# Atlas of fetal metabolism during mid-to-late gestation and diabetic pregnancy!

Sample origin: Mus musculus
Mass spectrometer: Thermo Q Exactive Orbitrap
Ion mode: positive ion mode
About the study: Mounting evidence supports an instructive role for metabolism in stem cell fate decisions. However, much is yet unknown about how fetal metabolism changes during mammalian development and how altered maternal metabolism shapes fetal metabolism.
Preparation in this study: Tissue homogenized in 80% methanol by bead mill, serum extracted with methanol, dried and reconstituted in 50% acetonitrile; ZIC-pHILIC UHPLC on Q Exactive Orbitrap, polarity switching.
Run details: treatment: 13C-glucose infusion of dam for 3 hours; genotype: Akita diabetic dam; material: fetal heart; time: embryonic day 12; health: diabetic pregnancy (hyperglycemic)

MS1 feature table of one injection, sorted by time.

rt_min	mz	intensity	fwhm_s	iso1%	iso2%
3.03	150.0552	2.8e4	34	-	-
3.03	739.6062	2.7e4	15	-	-
3.03	169.1225	2.7e4	82	-	-
3.03	703.5750	2.5e4	15	-	-
3.03	401.2479	2.5e4	183	-	-
3.03	237.1965	2.4e4	189	-	-
3.03	405.2236	2.4e4	28	-	-
3.03	354.2852	2.0e4	107	-	-
3.08	228.2689	4.1e4	37	-	-
3.08	280.3881	2.8e4	19	-	-
3.08	280.2434	2.4e4	12	-	-
3.08	544.3404	2.2e4	22	-	-
3.13	219.0187	2.3e5	47	-	-
3.13	140.0344	1.6e5	38	-	-
3.13	234.1614	1.3e5	50	-	-
3.13	241.0005	5.5e4	41	-	-
3.13	283.1040	5.4e4	40	-	-
3.13	280.3130	5.0e4	12	-	-
3.13	219.1343	4.4e4	47	-	-
3.13	312.1305	2.4e4	34	-	-
3.13	404.1791	2.2e4	22	-	-
3.18	151.0617	3.6e4	41	-	-
3.18	101.0716	2.8e4	192	-	-
3.18	401.3458	2.2e4	13	-	-
3.23	208.1184	2.0e5	50	11	-
3.23	317.1496	8.2e4	72	-	-
3.23	221.0157	7.6e4	44	-	-
3.23	271.2747	6.0e4	50	-	-
3.23	236.0452	4.5e4	47	-	-
3.23	261.1212	4.3e4	155	-	-
3.23	134.1226	3.8e4	28	-	-
3.23	422.1418	2.5e4	47	-	-
3.23	452.0883	2.3e4	44	-	-
3.23	520.3403	2.2e4	19	-	-
3.23	226.1804	2.0e4	31	-	-
3.23	115.0758	1.9e4	19	-	-
3.29	150.1127	1.9e5	41	-	-
3.29	170.0814	1.2e5	53	-	-
3.29	282.3351	7.2e4	22	-	-
3.29	245.1132	7.1e4	41	-	-
3.29	313.1759	5.3e4	132	-	-
3.29	134.0994	4.0e4	25	-	-
3.29	206.0813	3.5e4	35	-	-
3.29	134.0404	3.3e4	28	-	-
3.29	172.1698	2.9e4	25	-	-
3.29	113.0350	2.6e4	35	-	-
3.29	175.1161	2.2e4	37	-	-
3.29	260.1607	2.1e4	38	-	-
3.29	242.9977	1.7e4	25	-	-
3.34	134.0647	4.1e4	25	-	-
3.34	203.1029	3.7e4	60	-	-
3.34	220.2041	3.6e4	50	-	-
3.34	245.0595	2.1e4	60	-	-
3.34	256.1759	1.9e4	54	-	-
3.39	212.0627	7.0e4	75	-	-
3.39	269.1012	2.7e4	41	-	-
3.39	256.0593	2.4e4	63	-	-
3.39	234.1509	2.2e4	41	-	-
3.39	193.1439	1.9e4	16	-	-
3.39	238.0931	1.9e4	44	-	-
3.39	256.1183	1.8e4	25	-	-
3.39	188.1649	1.6e4	16	-	-
3.45	212.1052	5.9e4	132	-	-
3.45	279.1552	5.8e4	41	-	-
3.45	190.0501	5.5e4	94	-	-
3.45	165.0865	3.0e4	44	-	-
3.45	242.1128	2.9e4	47	-	-
3.45	271.1142	2.8e4	35	-	-
3.45	242.1393	1.9e4	29	-	-
3.45	346.0738	1.7e4	29	-	-
3.45	332.1860	1.5e4	41	-	-
3.50	276.1809	1.4e5	66	-	-
3.50	258.1087	1.1e5	44	-	-
3.50	97.0403	3.9e4	25	-	-
3.50	156.0293	2.6e4	38	-	-
3.50	118.0504	2.1e4	22	-	-
3.50	98.0236	1.8e4	38	-	-
3.50	162.0666	1.8e4	35	-	-
3.50	217.0824	1.8e4	38	-	-
3.50	238.1288	1.4e4	29	-	-
3.55	134.0274	3.2e5	38	-	-
3.55	276.1960	1.1e5	275	-	-
3.55	220.1093	9.9e4	38	-	-
3.55	258.0741	9.7e4	54	-	-
3.55	220.1558	8.9e4	16	-	-
3.55	479.1927	7.9e4	44	23	-
3.55	461.2107	7.1e4	35	-	-
3.55	464.2067	5.7e4	69	-	-
3.55	220.0306	5.2e4	41	-	-
3.55	261.0290	4.8e4	53	-	-
3.55	212.0523	2.2e4	31	-	-
3.55	226.1075	1.3e4	22	-	-
3.60	323.1814	1.4e5	44	15	-
3.60	453.1881	8.1e4	57	-	-
3.60	256.1658	7.9e4	141	-	-
3.60	246.1146	5.8e4	47	-	-
3.60	164.0671	2.8e4	104	-	-
3.60	264.0821	2.3e4	38	-	-
3.60	295.1503	1.8e4	35	-	-
3.60	291.1552	1.2e4	25	-	-
3.66	250.1287	2.5e5	41	22	14
3.66	202.1077	2.0e5	57	10	-
3.66	256.1488	9.1e4	35	-	-
3.66	220.0823	8.8e4	50	-	-
3.66	220.1292	6.5e4	35	-	-
3.66	196.0642	5.6e4	22	-	-
3.66	156.0406	4.8e4	25	-	-
3.66	324.0919	4.1e4	47	-	-
3.66	167.0453	4.1e4	38	-	-
3.66	355.1725	3.5e4	25	-	-
3.66	390.2236	2.9e4	44	-	-
3.66	347.1500	2.7e4	32	-	-
3.66	175.1080	2.6e4	38	-	-
3.66	519.2488	2.0e4	38	-	-
3.66	293.2589	2.0e4	35	-	-
3.66	265.1761	1.9e4	22	-	-
3.66	245.0956	1.7e4	25	-	-
3.66	415.2117	1.6e4	47	-	-
3.66	159.1018	1.5e4	22	-	-
3.71	160.0971	2.0e5	82	-	-
3.71	180.0869	1.1e5	35	-	-
3.71	184.0971	7.8e4	54	-	-
3.71	220.1519	7.3e4	32	-	-
3.71	125.0713	5.3e4	312	-	-
3.71	137.0591	4.6e4	35	-	-
3.71	221.1156	4.0e4	41	-	-
3.71	220.1038	3.2e4	41	-	-
3.71	165.0761	2.7e4	44	-	-
3.71	136.0445	2.7e4	28	-	-
3.71	178.0536	2.4e4	38	-	-
3.71	210.1674	2.4e4	35	-	-
3.71	136.0566	2.0e4	13	-	-
3.71	210.1434	1.9e4	22	-	-
3.71	318.1914	1.4e4	25	-	-
3.71	296.0897	1.4e4	25	-	-
3.71	498.1659	1.2e4	16	-	-
3.76	182.1027	6.0e4	44	-	-
3.76	90.0557	4.2e4	47	-	-
3.76	147.0759	4.1e4	44	-	-
3.76	182.0564	4.0e4	41	-	-
3.76	115.0871	3.8e4	16	-	-
3.76	255.1449	3.4e4	41	-	-
3.76	303.1341	3.1e4	47	-	-
3.76	253.1389	3.0e4	38	-	-
3.76	236.1302	2.7e4	25	-	-
3.76	210.0999	2.6e4	31	-	-
3.76	210.1236	2.6e4	28	-	-
3.76	329.0053	2.5e4	192	-	-
3.76	186.0764	2.4e4	72	-	-
3.76	220.0973	2.2e4	38	-	-
3.76	143.0706	1.9e4	41	-	-
3.76	210.1257	1.7e4	22	-	-
3.76	276.1266	1.6e4	41	-	-
3.76	235.1290	1.5e4	16	-	-
3.81	220.1294	6.6e4	19	-	-
3.81	220.1620	3.3e4	38	-	-
3.81	171.0766	3.2e4	50	-	-
3.81	325.1542	2.1e4	32	-	-
3.81	462.1906	2.1e4	44	-	-
3.81	193.1339	2.0e4	69	-	-
3.81	135.0759	1.7e4	19	-	-
3.81	416.0284	1.6e4	28	-	-
3.81	183.0768	1.6e4	60	-	-
3.81	127.0158	1.5e4	22	-	-
3.81	274.1763	1.3e4	31	-	-
3.87	199.1570	1.4e5	25	26	-
3.87	200.2376	8.0e4	38	20	-
3.87	146.1178	5.2e4	47	-	-
3.87	328.1393	3.8e4	47	-	-
3.87	168.0327	3.2e4	32	-	-
3.87	212.0746	2.4e4	69	-	-
3.87	179.0916	2.3e4	44	-	-
3.87	177.1124	1.7e4	31	-	-
3.87	156.0657	1.6e4	22	-	-
3.87	434.0390	1.6e4	50	-	-
3.92	166.0730	2.0e5	22	8	-
3.92	192.0692	7.0e4	25	-	-
3.92	155.0453	6.9e4	38	-	-
3.92	148.1334	4.2e4	19	-	-
3.92	178.1335	2.5e4	12	-	-
3.92	342.2025	2.4e4	148	-	-
3.92	253.0935	2.2e4	57	-	-
3.92	218.1753	1.9e4	19	-	-
3.92	254.1236	1.8e4	28	-	-
3.92	173.0925	1.8e4	51	-	-
3.92	183.0421	1.7e4	60	-	-
3.92	279.1016	1.5e4	22	-	-
3.97	229.1549	3.0e5	54	14	-
3.97	226.0824	2.0e5	35	10	-
3.97	300.1209	1.4e5	47	-	-
3.97	142.0865	1.1e5	50	-	-
3.97	212.0637	7.7e4	28	-	-
3.97	385.1972	6.9e4	25	-	-
3.97	237.0871	4.6e4	25	-	-
3.97	166.0570	3.2e4	22	-	-
3.97	288.0919	2.8e4	22	-	-
3.97	210.1140	2.4e4	53	-	-
3.97	181.0531	2.3e4	28	-	-
3.97	652.3763	2.1e4	22	-	-
3.97	191.1111	2.1e4	79	-	-
3.97	236.1130	2.0e4	85	-	-
3.97	198.0435	1.8e4	28	-	-
3.97	246.0977	1.6e4	28	-	-
3.97	246.1451	1.6e4	38	-	-
3.97	437.1702	1.5e4	16	-	-
3.97	259.0785	1.4e4	35	-	-
3.97	152.0570	1.3e4	19	-	-
4.02	150.0764	2.3e5	34	-	-
4.02	166.1107	1.3e5	31	-	-
4.02	114.0555	1.2e5	22	-	-
4.02	298.1148	1.0e5	41	-	-
4.02	270.1549	8.8e4	34	-	-
4.02	166.1437	7.1e4	25	-	-
4.02	185.0576	6.6e4	41	-	-
4.02	205.0476	6.3e4	38	-	-
4.02	210.0506	6.1e4	31	-	-
4.02	149.0811	6.1e4	38	-	-
4.02	212.0869	6.0e4	104	-	-
4.02	404.2185	5.2e4	25	27	-
4.02	168.0906	3.8e4	22	-	-
4.02	103.0549	3.6e4	28	-	-
4.02	198.1339	3.5e4	31	-	-
4.02	331.1654	3.5e4	19	-	-
4.02	152.0379	3.1e4	34	-	-
4.02	167.1151	3.0e4	25	-	-
4.02	300.1747	2.9e4	28	-	-
4.02	189.0873	2.6e4	47	-	-
4.02	131.0706	2.1e4	35	-	-
4.02	146.0725	2.1e4	53	-	-
4.02	322.1029	1.8e4	38	-	-
4.02	207.0398	1.7e4	35	-	-
4.02	174.1280	1.7e4	19	-	-
4.02	293.0474	1.7e4	13	-	-
4.02	326.1462	1.7e4	31	-	-
4.02	248.0645	1.6e4	19	-	-
4.02	258.1551	1.6e4	19	-	-
4.02	178.0358	1.6e4	72	-	-
4.02	275.1241	1.5e4	12	-	-
4.02	278.2117	1.5e4	63	-	-
4.02	117.0663	1.4e4	28	-	-
4.07	332.1705	2.8e5	22	14	-
4.07	180.0327	2.3e5	35	7	-
4.07	377.1743	2.2e5	25	15	-
4.07	192.0869	1.3e5	44	-	-
4.07	294.1548	9.4e4	35	23	-
4.07	302.1387	7.6e4	54	20	-
4.07	235.0807	6.2e4	177	-	-
4.07	505.2339	5.4e4	47	29	-
4.07	400.1615	4.9e4	41	-	-
4.07	188.0683	4.5e4	31	-	-
4.07	149.0600	4.2e4	28	-	-
4.07	131.0495	2.7e4	25	-	-
4.07	212.1165	2.6e4	38	-	-
4.07	190.0865	2.4e4	25	-	-
4.07	336.1927	2.3e4	47	-	-
4.07	276.1446	2.0e4	54	-	-
4.07	198.0892	1.7e4	13	-	-
4.07	421.1379	1.6e4	19	-	-
4.07	526.2189	1.4e4	13	-	-
4.07	125.0601	1.4e4	19	-	-
4.13	166.0643	1.2e5	25	21	-
4.13	216.1233	6.3e4	28	-	-
4.13	302.1599	6.2e4	25	-	-
4.13	328.1774	5.9e4	28	-	-
4.13	141.0660	5.2e4	41	-	-
4.13	227.1391	4.7e4	53	-	-
4.13	88.0668	3.9e4	19	-	-
4.13	324.1291	3.7e4	41	-	-
4.13	329.0846	3.6e4	34	-	-
4.13	406.1338	3.0e4	16	-	-
4.13	478.1470	2.6e4	28	-	-
4.13	118.0650	2.4e4	70	-	-
4.13	212.1090	2.3e4	69	-	-
4.13	311.1510	2.2e4	19	-	-
4.13	244.0638	2.1e4	25	-	-
4.13	161.1005	2.1e4	60	-	-
4.13	208.0641	1.9e4	41	-	-
4.13	167.0338	1.6e4	19	-	-
4.18	258.0812	1.1e5	31	-	-
4.18	446.2191	7.9e4	19	23	-
4.18	303.1216	7.0e4	25	-	-
4.18	166.0952	6.7e4	19	-	-
4.18	166.0309	6.6e4	25	-	-
4.18	333.1327	4.0e4	25	-	-
4.18	88.0983	3.2e4	16	-	-
4.18	307.1863	2.9e4	16	-	-
4.18	476.2294	2.7e4	16	-	-
4.18	166.1154	2.5e4	35	-	-
4.18	263.0367	2.2e4	16	-	-
4.18	445.2227	2.0e4	13	-	-
4.18	182.1390	1.9e4	19	-	-
4.18	294.1360	1.5e4	13	-	-
4.18	383.2057	1.4e4	19	-	-
4.23	159.0630	2.2e5	31	-	-
4.23	298.1670	1.9e5	25	10	-
4.23	281.1405	1.8e5	25	13	-
4.23	114.0554	1.2e5	25	-	-
4.23	254.1407	7.0e4	25	-	-
4.23	299.1633	5.4e4	16	-	-
4.23	384.2037	5.3e4	22	-	-
4.23	297.1708	5.0e4	22	-	-
4.23	254.1600	4.9e4	16	-	-
4.23	280.1441	4.3e4	22	-	-
4.23	224.1494	4.0e4	13	-	-
4.23	257.0850	2.9e4	25	-	-
4.23	71.0500	2.4e4	19	-	-
4.23	237.1142	2.4e4	19	-	-
4.23	154.0500	2.3e4	127	-	-
4.23	368.2088	2.2e4	19	-	-
4.23	781.2559	2.1e4	22	-	-
4.23	202.0147	1.9e4	22	-	-
4.23	327.1812	1.9e4	19	-	-
4.23	151.1121	1.9e4	16	-	-
4.23	171.1381	1.9e4	22	-	-
4.23	252.0486	1.8e4	63	-	-
4.23	352.1243	1.7e4	22	-	-
4.29	302.1251	2.3e5	19	-	-
4.29	101.0603	1.1e5	28	-	-
4.29	252.1250	1.0e5	22	23	-
4.29	88.0852	6.2e4	16	-	-
4.29	137.0980	5.3e4	16	-	-
4.29	129.1026	3.8e4	16	-	-
4.29	137.0754	3.3e4	22	-	-
4.29	83.0499	3.2e4	22	-	-
4.29	137.0873	3.1e4	22	-	-
4.29	255.1349	2.6e4	22	-	-
4.29	251.1286	2.2e4	16	-	-
4.29	253.1444	1.9e4	16	-	-
4.34	132.1170	8.3e4	22	-	-
4.34	138.0431	3.7e4	41	-	-
4.34	137.1237	2.6e4	22	-	-
4.34	137.0282	2.5e4	25	-	-
4.34	180.0691	2.4e4	19	-	-
4.34	156.0293	2.2e4	31	-	-
4.34	144.1206	1.6e4	22	-	-
4.39	298.1861	2.8e5	22	13	-
4.39	164.0378	1.2e5	35	-	-
4.39	174.0763	1.1e5	66	-	-
4.39	412.2348	9.3e4	19	-	-
4.39	293.1345	5.3e4	38	-	-
4.39	120.1023	4.5e4	19	-	-
4.39	148.0970	4.0e4	31	-	-
4.39	166.0503	3.9e4	31	-	-
4.39	132.0910	3.4e4	38	-	-
4.39	350.1445	3.4e4	38	-	-
4.39	330.0598	3.1e4	35	-	-
4.39	361.1394	2.3e4	47	-	-
4.39	103.0508	2.2e4	25	-	-
4.39	442.2455	2.0e4	16	-	-
4.39	171.1003	1.9e4	72	-	-
4.39	81.0177	1.7e4	73	-	-
4.39	231.1164	1.5e4	34	-	-
4.44	132.0853	2.2e5	32	-	-
4.44	268.1755	2.0e5	19	13	-
4.44	178.0614	1.9e5	38	-	-
4.44	132.0965	1.3e5	16	-	-
4.44	200.1763	9.8e4	22	-	-
4.44	85.0282	9.6e4	19	-	-
4.44	212.1056	6.4e4	86	-	-
4.44	132.0949	4.7e4	38	-	-
4.44	132.1106	4.0e4	45	-	-
4.44	117.1391	3.6e4	16	-	-
4.44	372.1491	3.6e4	25	-	-
4.44	201.1237	2.2e4	53	-	-
4.44	169.0610	1.9e4	19	-	-
4.44	141.1136	1.9e4	16	-	-
4.44	235.1697	1.6e4	22	-	-
4.49	197.1135	2.6e5	16	-	-
4.49	159.0280	2.2e5	32	7	-
4.49	204.1626	1.5e5	38	-	-
4.49	132.0615	1.2e5	16	-	-
4.49	76.0765	1.1e5	32	-	-
4.49	445.1652	7.6e4	79	-	-
4.49	295.1502	6.2e4	35	-	-
4.49	573.1741	5.2e4	38	-	-
4.49	263.1684	5.0e4	38	-	-
4.49	176.0661	4.2e4	22	-	-
4.49	307.1513	3.6e4	25	-	-
4.55	240.1093	1.7e5	35	-	-
4.55	231.0744	1.4e5	29	-	-
4.55	204.1988	1.1e5	41	-	-
4.55	192.0656	1.0e5	29	-	-
4.55	175.0019	8.6e4	28	-	-
4.55	204.0802	8.0e4	38	-	-
4.55	420.1803	7.3e4	25	-	-
4.55	382.2007	5.5e4	126	-	-
4.55	100.1119	4.6e4	16	-	-
4.55	136.0759	3.4e4	32	-	-
4.55	384.0679	3.2e4	38	-	-
4.55	264.1079	2.2e4	57	-	-
4.55	144.0828	1.9e4	19	-	-
4.60	204.0437	2.8e5	16	-	-
4.60	85.0284	1.8e5	19	-	-
4.60	204.1104	1.8e5	35	25	-
4.60	132.1420	1.7e5	19	-	-
4.60	132.0980	1.3e5	35	-	-
4.60	132.1063	1.2e5	35	-	-
4.60	204.1477	9.1e4	29	-	-
4.60	342.3114	7.8e4	19	-	-
4.60	201.1962	6.1e4	19	-	-
